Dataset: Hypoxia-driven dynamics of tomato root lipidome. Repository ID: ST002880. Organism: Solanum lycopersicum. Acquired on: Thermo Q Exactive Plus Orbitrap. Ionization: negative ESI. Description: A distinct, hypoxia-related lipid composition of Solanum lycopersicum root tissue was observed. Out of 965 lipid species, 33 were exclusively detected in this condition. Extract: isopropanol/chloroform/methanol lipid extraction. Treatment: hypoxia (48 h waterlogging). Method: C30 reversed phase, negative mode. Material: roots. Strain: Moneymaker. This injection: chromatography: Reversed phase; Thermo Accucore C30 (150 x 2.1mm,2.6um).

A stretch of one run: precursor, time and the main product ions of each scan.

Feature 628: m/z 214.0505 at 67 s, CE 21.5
|mz|RelativeIntensity|
|---:|---:|
|119.923|104|
|186.113|62|
|202.076|88|
|205.035|59|
|214.050|10000|

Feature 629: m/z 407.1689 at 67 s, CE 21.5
|mz|RelativeIntensity|
|---:|---:|
|68.994|793|
|99.924|774|
|112.984|10000|

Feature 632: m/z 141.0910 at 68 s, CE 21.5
|mz|RelativeIntensity|
|---:|---:|
|99.080|537|
|112.899|75|
|123.080|102|
|141.091|10000|

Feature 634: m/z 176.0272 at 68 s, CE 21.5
|mz|RelativeIntensity|
|---:|---:|
|59.012|994|
|60.015|567|
|64.935|180|
|71.012|1411|
|72.016|1115|
|86.032|214|
|87.007|831|
|88.011|781|
|109.042|175|
|115.002|4800|
|116.006|8193|
|117.006|536|
|146.961|335|
|147.963|553|
|162.031|643|
|176.027|10000|

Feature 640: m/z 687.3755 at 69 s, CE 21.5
|mz|RelativeIntensity|
|---:|---:|
|71.012|228|
|175.024|3157|
|220.146|123|
|221.154|1429|
|236.105|2856|
|293.176|10000|
|333.171|288|

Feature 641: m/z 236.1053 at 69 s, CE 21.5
|mz|RelativeIntensity|
|---:|---:|
|192.115|208|
|218.094|131|
|221.150|141|
|236.105|10000|

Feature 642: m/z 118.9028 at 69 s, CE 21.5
|mz|RelativeIntensity|
|---:|---:|
|57.894|3574|
|99.924|3730|
|100.924|9831|
|101.922|5460|
|118.903|10000|

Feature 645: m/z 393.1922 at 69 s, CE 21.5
|mz|RelativeIntensity|
|---:|---:|
|99.924|179|
|113.995|116|
|115.002|1115|
|116.927|244|
|157.013|799|
|171.946|732|
|175.024|10000|
|205.159|1085|
|231.176|135|
|263.165|119|
|275.165|618|
|293.176|160|
|305.175|108|
|313.181|234|
|320.072|227|
|331.191|305|
|333.171|1985|
|336.030|148|
|349.203|156|
|393.190|622|

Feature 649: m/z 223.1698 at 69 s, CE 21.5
|mz|RelativeIntensity|
|---:|---:|
|166.062|4767|
|195.138|10000|
|223.170|6993|

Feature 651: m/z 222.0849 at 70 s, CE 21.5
|mz|RelativeIntensity|
|---:|---:|
|69.033|924|
|71.049|1540|
|72.052|971|
|121.028|549|
|122.032|674|
|135.039|1070|
|150.099|719|
|162.892|681|
|166.062|4168|
|178.094|1448|
|189.889|565|
|190.888|768|
|195.138|10000|
|222.086|4944|

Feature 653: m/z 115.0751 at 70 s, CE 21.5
|mz|RelativeIntensity|
|---:|---:|
|53.004|159|
|58.004|233|
|68.994|1094|
|70.096|1082|
|70.100|552|
|71.049|445|
|87.007|354|
|97.930|837|
|99.044|1228|
|99.924|10000|
|115.075|5776|

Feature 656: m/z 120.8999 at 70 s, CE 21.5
|mz|RelativeIntensity|
|---:|---:|
|114.088|3220|
|120.900|10000|

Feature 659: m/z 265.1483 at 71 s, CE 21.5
|mz|RelativeIntensity|
|---:|---:|
|96.958|139|
|265.148|10000|

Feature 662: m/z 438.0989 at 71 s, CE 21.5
|mz|RelativeIntensity|
|---:|---:|
|55.965|110|
|56.043|122|
|99.924|2045|
|100.932|2483|
|115.919|5132|
|116.927|2030|
|144.922|7959|
|145.930|125|
|171.946|935|
|174.040|755|
|175.024|299|
|314.099|243|
|320.073|717|
|358.088|1824|
|393.101|10000|
|438.095|160|

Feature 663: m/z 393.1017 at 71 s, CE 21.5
|mz|RelativeIntensity|
|---:|---:|
|99.924|311|
|115.002|691|
|115.919|109|
|116.927|407|
|157.014|280|
|171.946|1373|
|172.954|181|
|175.024|9253|
|205.159|363|
|275.166|181|
|313.182|302|
|320.072|455|
|331.192|256|
|333.171|1080|
|336.031|208|
|349.201|125|
|375.089|236|
|393.101|10000|

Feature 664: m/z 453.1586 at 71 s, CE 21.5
|mz|RelativeIntensity|
|---:|---:|
|63.050|113|
|91.904|147|
|100.932|1758|
|112.984|286|
|115.919|3320|
|116.927|277|
|158.974|10000|
|160.891|251|
|163.033|164|
|234.286|136|
|258.301|126|
|261.930|137|
|381.402|165|
|392.237|144|

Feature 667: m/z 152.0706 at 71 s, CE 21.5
|mz|RelativeIntensity|
|---:|---:|
|50.013|140|
|50.961|120|
|74.005|267|
|91.930|1252|
|92.927|214|
|93.945|229|
|108.987|226|
|120.896|336|
|152.071|10000|

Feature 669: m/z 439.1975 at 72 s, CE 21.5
|mz|RelativeIntensity|
|---:|---:|
|99.924|100|
|112.984|461|
|115.003|430|
|115.919|137|
|144.922|203|
|145.923|131|
|175.024|10000|
|205.159|415|
|225.998|975|
|265.148|108|
|289.181|122|
|313.182|158|
|331.192|165|
|333.171|1986|
|393.193|667|
|394.103|550|

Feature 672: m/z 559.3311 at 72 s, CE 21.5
|mz|RelativeIntensity|
|---:|---:|
|265.148|10000|

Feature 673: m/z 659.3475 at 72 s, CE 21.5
|mz|RelativeIntensity|
|---:|---:|
|265.148|10000|

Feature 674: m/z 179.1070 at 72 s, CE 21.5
|mz|RelativeIntensity|
|---:|---:|
|179.074|87|
|179.107|10000|
|179.140|79|
|179.184|55|

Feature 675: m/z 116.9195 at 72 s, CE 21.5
|mz|RelativeIntensity|
|---:|---:|
|73.028|1069|
|99.924|6775|
|100.924|1260|
|116.920|10000|

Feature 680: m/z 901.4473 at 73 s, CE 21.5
|mz|RelativeIntensity|
|---:|---:|
|265.148|10000|

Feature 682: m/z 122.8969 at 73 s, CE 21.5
|mz|RelativeIntensity|
|---:|---:|
|95.012|9088|
|122.897|10000|

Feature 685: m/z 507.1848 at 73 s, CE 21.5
|mz|RelativeIntensity|
|---:|---:|
|68.994|963|
|112.984|10000|
|239.129|175|

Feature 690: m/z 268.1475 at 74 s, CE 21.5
|mz|RelativeIntensity|
|---:|---:|
|59.012|1126|
|60.016|205|
|98.955|109|
|101.060|341|
|102.063|175|
|141.091|661|
|142.094|838|
|210.089|203|
|211.093|545|
|223.134|1234|
|223.169|704|
|224.150|113|
|224.173|10000|
|226.153|103|
|268.148|2893|

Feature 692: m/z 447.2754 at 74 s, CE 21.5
|mz|RelativeIntensity|
|---:|---:|
|54.028|130|
|59.012|606|
|101.059|328|
|112.984|194|
|158.974|356|
|179.106|681|
|223.147|157|
|223.170|10000|
|223.193|204|
|225.007|515|
|240.244|130|
|267.131|203|
|267.160|6973|
|267.190|165|
|273.172|131|

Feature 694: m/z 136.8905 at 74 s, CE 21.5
|mz|RelativeIntensity|
|---:|---:|
|93.033|665|
|136.891|10000|

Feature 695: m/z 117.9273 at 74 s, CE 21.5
|mz|RelativeIntensity|
|---:|---:|
|59.013|97|
|99.924|4399|
|100.925|983|
|101.922|262|
|117.927|10000|

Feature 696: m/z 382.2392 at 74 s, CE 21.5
|mz|RelativeIntensity|
|---:|---:|
|70.894|392|
|112.984|1003|
|164.071|10000|
|336.222|167|
|382.239|1037|

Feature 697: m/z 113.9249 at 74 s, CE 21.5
|mz|RelativeIntensity|
|---:|---:|
|53.907|128|
|68.994|4717|
|69.946|285|
|69.951|1478|
|69.953|385|
|69.998|4106|
|83.028|148|
|97.930|1177|
|113.925|10000|

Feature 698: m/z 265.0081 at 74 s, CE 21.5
|mz|RelativeIntensity|
|---:|---:|
|79.957|4474|
|96.958|10000|

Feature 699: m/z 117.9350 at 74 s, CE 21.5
|mz|RelativeIntensity|
|---:|---:|
|99.924|10000|
|100.925|1979|
|101.923|718|

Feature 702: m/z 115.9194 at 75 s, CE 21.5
|mz|RelativeIntensity|
|---:|---:|
|70.835|132|
|99.924|1124|
|115.919|10000|

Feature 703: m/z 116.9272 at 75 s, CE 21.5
|mz|RelativeIntensity|
|---:|---:|
|73.028|120|
|99.924|1003|
|100.924|145|
|116.927|10000|

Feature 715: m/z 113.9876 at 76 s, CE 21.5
|mz|RelativeIntensity|
|---:|---:|
|68.994|10000|
|69.998|8590|
|97.930|2585|
|113.988|1748|

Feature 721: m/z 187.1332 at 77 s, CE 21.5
|mz|RelativeIntensity|
|---:|---:|
|59.012|323|
|70.012|109|
|70.016|537|
|87.044|73|
|99.924|143|
|113.925|134|
|115.075|68|
|116.928|94|
|125.059|93|
|125.096|2068|
|126.100|88|
|128.879|64|
|129.055|80|
|141.127|1566|
|142.897|146|
|143.070|84|
|143.106|161|
|143.898|143|
|158.892|154|
|159.893|259|
|169.085|122|
|169.122|89|
|177.787|64|
|187.133|10000|

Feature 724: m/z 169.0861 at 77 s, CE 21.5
|mz|RelativeIntensity|
|---:|---:|
|71.049|374|
|97.064|636|
|123.080|197|
|125.059|512|
|125.096|10000|
|126.099|369|
|134.893|773|
|166.111|172|
|169.086|3594|

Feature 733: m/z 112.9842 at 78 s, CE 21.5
|mz|RelativeIntensity|
|---:|---:|
|68.994|10000|
|71.032|123|
|112.984|958|

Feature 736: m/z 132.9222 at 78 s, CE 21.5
|mz|RelativeIntensity|
|---:|---:|
|100.932|706|
|115.919|10000|
|116.920|400|
|132.922|1733|

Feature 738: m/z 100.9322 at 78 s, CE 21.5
|mz|RelativeIntensity|
|---:|---:|
|99.924|3369|
|100.898|71|
|100.903|61|
|100.925|3950|
|100.932|10000|
|100.963|74|
|101.059|194|

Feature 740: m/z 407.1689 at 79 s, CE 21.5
|mz|RelativeIntensity|
|---:|---:|
|68.994|887|
|68.998|112|
|112.984|10000|

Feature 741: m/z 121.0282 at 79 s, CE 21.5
|mz|RelativeIntensity|
|---:|---:|
|94.028|133|
|121.028|10000|

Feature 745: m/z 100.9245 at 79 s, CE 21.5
|mz|RelativeIntensity|
|---:|---:|
|99.924|3962|
|100.898|63|
|100.925|4951|
|100.932|10000|
|101.023|51|
|101.059|128|

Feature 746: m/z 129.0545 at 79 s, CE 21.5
|mz|RelativeIntensity|
|---:|---:|
|56.948|2920|
|57.033|3335|
|84.984|9092|
|85.028|8237|
|99.924|10000|
|129.054|8657|

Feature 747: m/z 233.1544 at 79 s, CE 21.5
|mz|RelativeIntensity|
|---:|---:|
|83.049|212|
|85.028|175|
|99.007|231|
|111.007|154|
|129.018|301|
|187.134|98|
|188.943|114|
|233.154|10000|

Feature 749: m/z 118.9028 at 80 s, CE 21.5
|mz|RelativeIntensity|
|---:|---:|
|58.907|2724|
|100.924|10000|
|101.922|4937|

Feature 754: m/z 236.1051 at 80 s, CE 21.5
|mz|RelativeIntensity|
|---:|---:|
|103.919|74|
|176.024|117|
|178.040|129|
|192.115|167|
|218.094|86|
|236.105|10000|

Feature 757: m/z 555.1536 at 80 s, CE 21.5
|mz|RelativeIntensity|
|---:|---:|
|100.932|1171|
|115.919|3022|
|116.920|153|
|158.974|10000|
|159.975|748|
|509.296|172|

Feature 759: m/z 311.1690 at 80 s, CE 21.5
|mz|RelativeIntensity|
|---:|---:|
|121.101|156|
|139.112|1152|
|155.106|142|
|171.102|5454|
|185.117|361|
|193.123|202|
|201.113|1024|
|211.133|312|
|223.206|163|
|267.196|286|
|275.202|559|
|293.212|3174|
|311.169|10000|

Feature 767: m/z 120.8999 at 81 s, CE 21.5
|mz|RelativeIntensity|
|---:|---:|
|120.899|142|
|120.921|439|
|120.929|103|
|121.028|10000|
